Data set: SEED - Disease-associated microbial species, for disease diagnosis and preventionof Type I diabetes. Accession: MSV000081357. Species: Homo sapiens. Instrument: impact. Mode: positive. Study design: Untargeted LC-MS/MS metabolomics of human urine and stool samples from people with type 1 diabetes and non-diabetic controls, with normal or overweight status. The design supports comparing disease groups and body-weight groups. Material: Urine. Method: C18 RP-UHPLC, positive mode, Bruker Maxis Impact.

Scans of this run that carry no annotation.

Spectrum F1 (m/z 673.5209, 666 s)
above 20% of base peak: 673.5203 671.5045 | 5-20%: 648.4250 648.0928 648.7604 | below 5%: 363.2427 670.4934 649.0970 365.2579 364.2451 337.0952

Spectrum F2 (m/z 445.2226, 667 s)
above 20% of base peak: 443.3229 445.2238 | 5-20%: 389.1613 442.4270 179.0651 442.3995 425.3722 333.0998 259.0253 443.3972 315.0897 443.4291 | below 5%: 424.3822

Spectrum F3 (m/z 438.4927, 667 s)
above 20% of base peak: 438.4921 436.3822 | below 5%: 436.2697 435.3706

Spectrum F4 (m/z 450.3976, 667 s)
above 20% of base peak: 450.3987 | 5-20%: 448.3822 | below 5%: 90.9727 448.2873 447.2831

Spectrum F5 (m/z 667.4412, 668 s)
above 20% of base peak: 667.4404 | 5-20%: 665.4953 648.0958 648.4293 648.7604 664.4615 | below 5%: 649.0897 361.2319 363.2426 226.9469 311.2868 665.9282 383.2091 158.9608

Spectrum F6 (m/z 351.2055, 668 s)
above 20% of base peak: 351.2067 349.1833 | 5-20%: 333.1951

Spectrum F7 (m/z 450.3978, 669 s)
above 20% of base peak: 450.3980 | 5-20%: 448.3824 | below 5%: 90.9747 447.2711 158.9576

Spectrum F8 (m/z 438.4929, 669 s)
above 20% of base peak: 438.4915 436.3841 | 5-20%: 436.4403 | below 5%: 425.3634 435.3691 436.2657

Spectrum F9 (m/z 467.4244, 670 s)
above 20% of base peak: 467.4256 464.4142 465.4164 | below 5%: 129.9857

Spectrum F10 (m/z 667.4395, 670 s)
above 20% of base peak: 667.4396 | 5-20%: 665.4949 | below 5%: 648.4263 648.0986 648.7649 665.5547 664.4568 361.2252 383.2069 649.1084 385.2275 665.3785 389.2444 226.9471

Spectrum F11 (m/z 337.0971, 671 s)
above 20% of base peak: 337.0977 | 5-20%: 335.1753 | below 5%: 134.9992

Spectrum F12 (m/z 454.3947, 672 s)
above 20% of base peak: 454.4008 451.4009 452.4119 | 5-20%: 452.5082 437.3784 | below 5%: 436.3874 95.0826 123.1183 426.3997 145.0870 412.3786

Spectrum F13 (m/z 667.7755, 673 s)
above 20% of base peak: 667.7749 | 5-20%: 665.4966 | below 5%: 648.0972 648.4272 664.4509 447.2826 666.1891 311.2863 380.2328

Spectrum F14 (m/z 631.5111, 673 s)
above 20% of base peak: 631.5121 629.4976 | 5-20%: 323.2487 321.2339 628.5043 562.5038 | below 5%: 226.9467 319.2185 347.2465 322.2365 331.2556 563.5071 324.2532 344.2481

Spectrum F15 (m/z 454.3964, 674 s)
above 20% of base peak: 454.4026 451.4040 452.4044 | 5-20%: 452.5085 437.3663 | below 5%: 187.0298 436.3831 109.0986 438.3723 451.3168 241.1944 161.1320 367.3285 369.3509

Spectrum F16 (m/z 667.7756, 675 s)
above 20% of base peak: 667.7753 | below 5%: 665.4968 664.4588 664.5133 438.2779 447.2786 380.2386 496.3206 666.1913 505.3209

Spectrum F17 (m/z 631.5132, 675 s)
above 20% of base peak: 631.5131 629.4980 | 5-20%: 323.2497 321.2343 629.4399 628.5107 628.4908 | below 5%: 324.2526 322.2367 319.2180 331.2527 347.2467 562.5047 386.3676

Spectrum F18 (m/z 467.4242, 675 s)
above 20% of base peak: 467.4250 464.4148 465.4146

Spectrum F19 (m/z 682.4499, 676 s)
above 20% of base peak: 365.1284 682.4490 337.0975 366.1307 679.5197 | 5-20%: 338.1012 679.4439 680.5308 680.4444 505.3274 447.2795 680.7089 389.2421 438.2782

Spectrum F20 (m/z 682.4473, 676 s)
above 20% of base peak: 365.1281 682.4492 337.0977 366.1298 679.5156 | 5-20%: 679.4454 680.5191 680.4520 338.1002 447.2824 505.3241 389.2448 367.1324 563.3619

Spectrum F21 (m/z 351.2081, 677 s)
above 20% of base peak: 351.2052 349.1832 | 5-20%: 333.2000

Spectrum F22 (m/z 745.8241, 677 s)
above 20% of base peak: 745.8226 701.4940 675.4782 676.4825 702.4960 | 5-20%: 419.2425 743.4551 743.5708 703.5013 | below 5%: 677.4808 742.5551 607.4568 327.2167 608.4575

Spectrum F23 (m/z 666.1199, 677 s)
above 20% of base peak: 663.4517 664.4542 662.5269 663.5236 664.5120 447.2798 | 5-20%: 505.3186 438.2771 409.2557 389.2376 663.9213 496.3218 621.4076 380.2389

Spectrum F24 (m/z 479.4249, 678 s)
above 20% of base peak: 479.4252 | below 5%: 477.4153 476.4162 464.4131 462.4096 454.3634 325.2549 477.2363 477.2977 463.4022 421.3535

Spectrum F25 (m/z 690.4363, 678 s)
above 20% of base peak: 667.7750 667.4423 687.5381 668.1105 688.5407 668.4437 | 5-20%: 668.7776 671.1783 670.9274

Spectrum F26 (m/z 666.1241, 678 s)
above 20% of base peak: 663.4544 662.5284 664.4501 663.5228 664.5351 467.3000 389.2383 563.3607 447.2815 621.4031 | 5-20%: 409.2592 438.2795 505.3302 438.7795

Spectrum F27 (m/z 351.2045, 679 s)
above 20% of base peak: 351.2082 349.1876 | 5-20%: 333.1924 | below 5%: 334.2017

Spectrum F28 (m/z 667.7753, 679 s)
above 20% of base peak: 667.7753 | below 5%: 665.4954 409.2584

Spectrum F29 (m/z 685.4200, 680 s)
above 20% of base peak: 685.4200 | 5-20%: 682.4454 667.7762 667.4384 | below 5%: 682.1160 682.7842 682.1879 668.1111 683.1202 682.6842 681.9372 683.4540 683.5220 668.4489

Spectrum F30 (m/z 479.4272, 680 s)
above 20% of base peak: 479.4263 | 5-20%: 477.4166 476.4142 | below 5%: 454.3585 225.8474 462.3987
